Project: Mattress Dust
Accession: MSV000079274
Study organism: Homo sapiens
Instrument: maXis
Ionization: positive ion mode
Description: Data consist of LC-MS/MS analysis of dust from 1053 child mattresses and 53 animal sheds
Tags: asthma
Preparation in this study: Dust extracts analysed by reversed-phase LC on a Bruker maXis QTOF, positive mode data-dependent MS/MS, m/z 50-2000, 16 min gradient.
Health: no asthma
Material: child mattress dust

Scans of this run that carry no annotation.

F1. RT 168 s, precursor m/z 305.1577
m/z           norm. int.
===========================
184.0185      50
193.0751      55
194.0827      188
195.0902      101
209.0712      55
226.0737      92
275.0487      146
277.0422      51
284.0464      74
303.0273      99
305.1575      999

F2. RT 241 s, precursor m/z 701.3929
m/z           norm. int.
===========================
701.3916      999

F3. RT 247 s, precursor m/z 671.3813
m/z           norm. int.
===========================
669.3407      47
671.3828      999

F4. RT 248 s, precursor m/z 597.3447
m/z           norm. int.
===========================
596.2026      75
596.7092      40
597.3439      999

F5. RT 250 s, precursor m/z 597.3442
m/z           norm. int.
===========================
596.2111      46
596.7107      50
597.3458      999

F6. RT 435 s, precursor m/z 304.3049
m/z           norm. int.
===========================
91.0548       316
92.0573       32
212.2383      999
213.2408      164
304.3011      453

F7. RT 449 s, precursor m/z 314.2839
m/z           norm. int.
===========================
109.1005      58
186.1261      50
187.1117      135
314.2839      999

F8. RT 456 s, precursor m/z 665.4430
m/z           norm. int.
===========================
337.2358      15
357.1454      28
665.4445      999

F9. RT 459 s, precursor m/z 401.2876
m/z           norm. int.
===========================
296.2947      226
297.2975      68
298.3006      8
401.2882      999

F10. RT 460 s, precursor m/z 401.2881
m/z           norm. int.
===========================
296.2942      172
297.2970      60
298.2995      7
401.2873      999

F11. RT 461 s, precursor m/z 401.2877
m/z           norm. int.
===========================
95.0851       12
109.0994      18
239.2369      27
283.2601      15
296.2948      822
297.2981      248
298.2992      38
401.2871      999

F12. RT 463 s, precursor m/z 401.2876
m/z           norm. int.
===========================
283.2629      35
296.2935      738
297.2964      299
298.2969      31
401.2865      999

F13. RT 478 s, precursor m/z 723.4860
m/z           norm. int.
===========================
399.1831      49
723.4856      999

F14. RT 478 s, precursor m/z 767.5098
m/z           norm. int.
===========================
393.1601      52
399.1806      123
411.1734      82
689.3794      75
767.5116      999

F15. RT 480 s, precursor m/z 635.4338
m/z           norm. int.
===========================
635.3280      32
635.4333      999

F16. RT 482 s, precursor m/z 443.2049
m/z           norm. int.
===========================
142.9380      203
227.1998      35
363.2455      58
443.2045      999

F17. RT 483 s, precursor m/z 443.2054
m/z           norm. int.
===========================
142.9381      200
195.0585      19
363.2469      65
443.2046      999

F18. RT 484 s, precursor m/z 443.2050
m/z           norm. int.
===========================
142.9389      262
363.2470      62
365.1393      46
419.1754      70
437.1821      47
443.2040      999

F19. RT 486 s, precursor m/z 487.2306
m/z           norm. int.
===========================
142.9383      123
195.0600      22
365.1454      77
367.2812      82
368.2818      25
383.1568      76
384.1585      20
401.1651      91
407.2728      57
419.1758      207
420.1827      39
437.1876      88
438.1892      30
442.1913      31
487.2310      999

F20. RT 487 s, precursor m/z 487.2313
m/z           norm. int.
===========================
142.9388      92
363.2469      16
365.1454      52
367.2804      97
383.1580      66
384.1568      18
401.1703      38
407.2711      64
419.1747      117
420.1827      36
437.1867      60
485.2886      15
487.2314      999

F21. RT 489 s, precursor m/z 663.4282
m/z           norm. int.
===========================
661.4081      36
663.4284      999

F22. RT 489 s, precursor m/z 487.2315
m/z           norm. int.
===========================
133.0852      55
142.9398      91
177.1121      71
239.1487      57
365.1443      117
366.1488      41
367.2791      62
383.1555      158
401.1643      154
402.1726      42
407.2825      45
407.3422      56
419.1785      340
420.1813      104
437.1865      123
438.1889      61
442.1960      46
485.2903      135
487.2317      999

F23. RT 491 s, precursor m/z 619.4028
m/z           norm. int.
===========================
617.3865      185
619.4016      999

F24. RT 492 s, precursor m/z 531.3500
m/z           norm. int.
===========================
142.9369      31
195.0619      13
411.3070      94
412.3140      19
451.3012      32
529.3323      18
531.3491      999

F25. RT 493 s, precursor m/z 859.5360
m/z           norm. int.
===========================
353.3513      65
429.3164      49
531.2527      112
532.2604      66
859.5377      999

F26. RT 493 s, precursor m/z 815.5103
m/z           norm. int.
===========================
487.2321      30
531.2596      37
815.5121      999

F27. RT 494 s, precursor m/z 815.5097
m/z           norm. int.
===========================
531.2603      42
532.2593      27
815.5117      999

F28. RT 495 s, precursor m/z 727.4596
m/z           norm. int.
===========================
727.4584      999

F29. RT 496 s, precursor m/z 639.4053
m/z           norm. int.
===========================
639.4067      999

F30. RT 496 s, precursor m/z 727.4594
m/z           norm. int.
===========================
727.4595      999
